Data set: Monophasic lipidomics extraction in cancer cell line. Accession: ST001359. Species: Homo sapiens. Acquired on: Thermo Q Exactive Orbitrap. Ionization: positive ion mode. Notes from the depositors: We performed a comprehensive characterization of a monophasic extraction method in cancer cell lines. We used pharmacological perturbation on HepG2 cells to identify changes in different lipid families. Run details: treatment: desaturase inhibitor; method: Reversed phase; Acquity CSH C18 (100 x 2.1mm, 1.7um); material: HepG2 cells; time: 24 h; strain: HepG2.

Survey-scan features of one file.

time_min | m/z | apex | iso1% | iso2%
2.17 | 327.0085 | 4.2e5 | - | -
2.17 | 623.3176 | 3.6e5 | 30 | -
2.17 | 468.3903 | 3.0e5 | 28 | -
2.17 | 538.3513 | 2.3e5 | 32 | -
2.17 | 602.3391 | 2.3e5 | 22 | -
2.18 | 394.3534 | 3.0e5 | 25 | -
2.20 | 579.3903 | 2.6e5 | 33 | -
2.22 | 424.3638 | 3.4e5 | - | -
2.25 | 526.3150 | 1.1e6 | 27 | 6
2.27 | 548.3723 | 4.2e5 | 31 | -
2.29 | 529.3582 | 4.4e5 | 32 | -
2.29 | 506.3618 | 2.7e5 | 30 | -
2.30 | 510.3566 | 1.9e6 | 29 | 5
2.32 | 352.3216 | 2.4e5 | 26 | -
2.35 | 610.7590 | 3.3e5 | - | -
2.35 | 291.9071 | 2.3e5 | - | -
2.39 | 493.3777 | 3.9e5 | 28 | -
2.43 | 490.8000 | 4.3e5 | - | -
2.43 | 468.3096 | 6.0e5 | 25 | 5
2.43 | 708.7348 | 2.5e5 | - | -
2.44 | 1049.3280 | 2.3e5 | - | -
2.46 | 536.3724 | 3.9e5 | 30 | -
2.47 | 392.8220 | 3.8e5 | - | -
2.49 | 370.8403 | 2.0e5 | - | -
2.53 | 332.9338 | 4.7e5 | - | -
2.53 | 1049.0774 | 2.3e5 | - | -
2.53 | 433.3321 | 2.2e5 | 30 | -
2.56 | 309.3269 | 2.1e5 | 24 | -
2.58 | 746.4854 | 7.4e5 | - | -
2.59 | 524.3722 | 2.1e6 | 29 | 6
2.61 | 411.8669 | 3.3e5 | - | -
2.61 | 588.7776 | 2.6e5 | - | -
2.62 | 747.4887 | 3.4e5 | - | -
2.64 | 512.7810 | 4.4e5 | - | -
2.72 | 550.3879 | 2.4e5 | 32 | -
2.73 | 482.3249 | 2.0e6 | 27 | 5
2.73 | 504.3065 | 2.4e5 | 29 | -
2.76 | 695.3927 | 3.5e5 | 42 | 14
2.76 | 436.3554 | 8.3e5 | 25 | 4
2.78 | 428.3739 | 4.7e6 | 29 | 4
2.78 | 674.4634 | 1.5e6 | 43 | 10
2.80 | 408.2934 | 1.3e6 | 27 | 4
2.81 | 470.2157 | 2.1e5 | 31 | 51
2.82 | 546.3532 | 8.0e5 | 29 | 6
2.83 | 1048.8265 | 2.0e5 | 49 | -
2.84 | 251.1856 | 2.8e5 | - | -
2.87 | 326.3056 | 3.3e5 | 22 | -
2.91 | 383.3313 | 3.5e5 | - | -
2.92 | 269.2267 | 2.4e6 | 22 | 2
2.92 | 286.2293 | 8.9e5 | 17 | -
2.93 | 255.2110 | 2.4e5 | 21 | -
2.94 | 550.3876 | 2.6e6 | 32 | 6
2.94 | 520.2809 | 4.8e5 | - | -
2.94 | 744.2248 | 2.8e5 | 30 | -
2.94 | 858.1711 | 2.1e5 | 30 | -
2.95 | 504.3066 | 2.7e6 | 27 | 5
2.95 | 329.0055 | 4.1e5 | - | -
2.95 | 716.2259 | 3.9e5 | 29 | -
2.95 | 464.3144 | 3.3e5 | 30 | -
2.96 | 624.2658 | 6.8e5 | 27 | -
2.96 | 963.6428 | 2.5e5 | 42 | -
2.96 | 341.3054 | 2.5e5 | 23 | -
2.96 | 722.2429 | 2.4e5 | 25 | -
2.96 | 430.3897 | 2.1e5 | 26 | -
2.96 | 526.2888 | 3.9e5 | 24 | -
2.96 | 842.2018 | 2.7e5 | 28 | -
2.97 | 836.1852 | 2.7e5 | 29 | -
3.03 | 411.2901 | 7.0e5 | 29 | -
3.05 | 313.2742 | 3.3e5 | 19 | -
3.08 | 508.3411 | 5.7e5 | 28 | 6
3.13 | 540.4476 | 2.5e5 | 31 | -
3.17 | 508.3771 | 1.7e6 | 29 | 5
3.17 | 538.3880 | 3.3e5 | 30 | -
3.21 | 585.2715 | 4.5e5 | 38 | -
3.22 | 496.4215 | 2.7e5 | - | -
3.23 | 554.1770 | 7.4e5 | 47 | 31
3.23 | 371.1018 | 2.2e5 | 28 | 17
3.25 | 452.3954 | 2.4e5 | 30 | -
3.32 | 372.3478 | 3.3e5 | 25 | -
3.39 | 538.3881 | 2.2e5 | 33 | -
3.56 | 372.3478 | 3.0e5 | 28 | -
3.60 | 397.3107 | 6.1e5 | 29 | -
3.61 | 415.3213 | 4.2e6 | 29 | 4
3.67 | 373.9119 | 9.7e5 | - | -
3.68 | 297.9169 | 2.2e5 | - | -
3.79 | 686.7504 | 2.3e5 | - | -
3.86 | 328.3214 | 4.4e5 | 21 | -
3.89 | 561.4189 | 1.4e6 | 35 | 7
3.89 | 474.3140 | 1.2e6 | 31 | 4
3.89 | 491.3404 | 1.9e5 | 28 | -
3.89 | 575.4346 | 9.4e5 | 37 | 8
3.93 | 648.7987 | 2.0e5 | - | -
3.95 | 399.3263 | 2.4e6 | 29 | 4
3.95 | 440.3527 | 2.0e5 | 38 | -
3.99 | 552.4036 | 1.0e6 | 32 | 7
4.05 | 367.3364 | 2.5e6 | 30 | -
4.05 | 369.3521 | 1.5e6 | 30 | 4
4.05 | 655.5454 | 1.4e6 | 43 | 10
4.05 | 669.5610 | 8.6e5 | 45 | 10
4.05 | 641.5297 | 8.2e5 | 41 | 10
4.05 | 511.2839 | 2.9e5 | 30 | -
4.05 | 631.2429 | 2.8e5 | 30 | -
4.06 | 683.5766 | 2.5e5 | 51 | -
4.07 | 578.4191 | 2.9e5 | - | -
4.11 | 575.4793 | 5.9e5 | 39 | 9
4.15 | 510.3564 | 4.0e5 | 27 | -
4.23 | 401.3417 | 2.3e5 | 30 | -
4.25 | 310.3107 | 4.1e5 | 24 | -
4.27 | 584.4433 | 2.5e5 | 40 | -
4.32 | 316.9615 | 2.6e5 | - | -
4.36 | 628.1958 | 1.4e6 | 58 | 40
4.37 | 401.3418 | 3.4e6 | 31 | 5
4.37 | 536.4085 | 6.3e5 | 30 | 6
4.45 | 878.5790 | 7.6e5 | 58 | 18
4.51 | 538.4243 | 3.1e5 | 30 | -
4.53 | 385.3470 | 3.0e5 | 31 | -
4.59 | 430.8624 | 7.5e5 | - | -
4.59 | 670.7808 | 6.7e5 | - | -
4.59 | 550.8219 | 3.8e5 | - | -
4.59 | 768.7577 | 1.9e5 | - | -
4.59 | 401.3416 | 4.1e5 | 29 | -
4.62 | 494.3608 | 7.0e5 | 28 | -
4.64 | 594.7855 | 6.5e5 | - | -
4.64 | 275.9350 | 2.5e5 | - | -
4.64 | 1024.6429 | 2.5e5 | - | -
4.65 | 692.7628 | 5.8e5 | - | -
4.65 | 395.8938 | 5.3e5 | - | -
4.65 | 812.7226 | 4.3e5 | - | -
4.65 | 332.8850 | 3.4e5 | - | -
4.65 | 1144.6033 | 2.2e5 | - | -
4.65 | 492.7993 | 1.9e5 | - | -
4.65 | 429.2401 | 5.0e6 | 26 | 6
4.65 | 436.3418 | 3.6e6 | 27 | 5
4.65 | 450.3578 | 2.4e6 | 30 | 6
4.65 | 435.3216 | 2.2e6 | 28 | 5
4.65 | 464.3736 | 1.5e6 | 32 | 6
4.65 | 422.3263 | 1.3e6 | 30 | 4
4.65 | 454.2927 | 1.2e6 | 28 | 7
4.65 | 691.4180 | 8.3e5 | 45 | 14
4.65 | 798.5878 | 6.3e5 | 55 | 18
4.65 | 819.5172 | 4.5e5 | 57 | 21
4.65 | 910.6995 | 3.1e5 | - | -
4.65 | 806.7091 | 2.6e5 | - | -
4.65 | 904.6837 | 2.5e5 | - | -
4.65 | 1002.6597 | 2.1e5 | - | -
4.65 | 784.7233 | 2.1e5 | - | -
4.65 | 745.1443 | 2.0e5 | - | -
4.65 | 723.1616 | 2.0e5 | - | -
4.66 | 354.2854 | 1.4e6 | - | -
4.66 | 504.3429 | 7.4e5 | 34 | 11
4.66 | 828.6942 | 2.3e5 | - | -
4.67 | 926.6676 | 2.6e5 | - | -
4.67 | 1046.6270 | 2.1e5 | - | -
4.68 | 790.7398 | 4.1e5 | - | -
4.68 | 834.7061 | 2.6e5 | - | -
4.69 | 572.8037 | 8.0e5 | - | -
4.69 | 1030.6593 | 2.0e5 | - | -
4.71 | 452.8444 | 1.3e6 | - | -
4.73 | 1038.6528 | 5.4e5 | 62 | 20
4.75 | 426.3946 | 2.2e5 | - | -
4.78 | 474.8262 | 1.1e6 | - | -
4.78 | 354.8671 | 5.6e5 | - | -
4.80 | 584.4431 | 9.9e5 | 38 | 10
4.82 | 448.3916 | 3.8e6 | 33 | 6
4.82 | 430.3806 | 3.2e6 | 33 | 5
4.82 | 490.4261 | 3.6e5 | 33 | -
4.82 | 535.4966 | 2.4e5 | 41 | -
4.83 | 429.3733 | 6.2e5 | - | -
4.86 | 1022.6590 | 3.7e5 | 64 | -
4.86 | 950.6360 | 2.3e5 | 63 | 27
4.95 | 966.6318 | 5.7e5 | 58 | 21
5.04 | 560.4236 | 3.1e5 | 39 | -
5.09 | 950.6365 | 4.9e5 | 61 | 26
5.16 | 580.4351 | 3.3e5 | 34 | -
5.19 | 387.3629 | 3.9e5 | 31 | -
5.19 | 606.4508 | 2.9e5 | 37 | -
5.24 | 628.4988 | 2.2e5 | 43 | -
5.31 | 367.3364 | 8.2e5 | 32 | -
5.33 | 1141.6861 | 3.1e5 | 65 | 24
5.33 | 538.3878 | 3.3e5 | 32 | -
5.36 | 702.2145 | 1.8e6 | 63 | 50
5.37 | 888.7171 | 2.5e5 | - | -
5.39 | 321.3155 | 1.9e5 | 22 | -
5.39 | 647.5132 | 2.1e6 | 40 | 8
5.40 | 675.6771 | 8.3e5 | 51 | 12
5.40 | 772.5495 | 2.2e5 | 52 | -
5.42 | 546.4080 | 2.1e5 | 39 | -
5.43 | 884.5451 | 3.2e6 | 57 | 17
5.43 | 889.5003 | 1.8e6 | 57 | 17
5.43 | 911.4823 | 2.8e5 | 59 | 20
5.43 | 905.4736 | 2.5e5 | 54 | 22
5.43 | 867.5183 | 2.4e5 | 60 | 18
5.44 | 385.2742 | 4.5e5 | 29 | -
5.46 | 550.3934 | 2.1e5 | 32 | -
5.49 | 1034.6541 | 2.4e5 | 56 | -
5.51 | 380.3076 | 2.4e5 | - | -
5.51 | 578.8217 | 2.2e5 | - | -
5.52 | 1011.6180 | 9.9e5 | 66 | 25
5.52 | 1027.5916 | 5.8e5 | 60 | 30
5.52 | 1076.7409 | 4.5e5 | 73 | 31
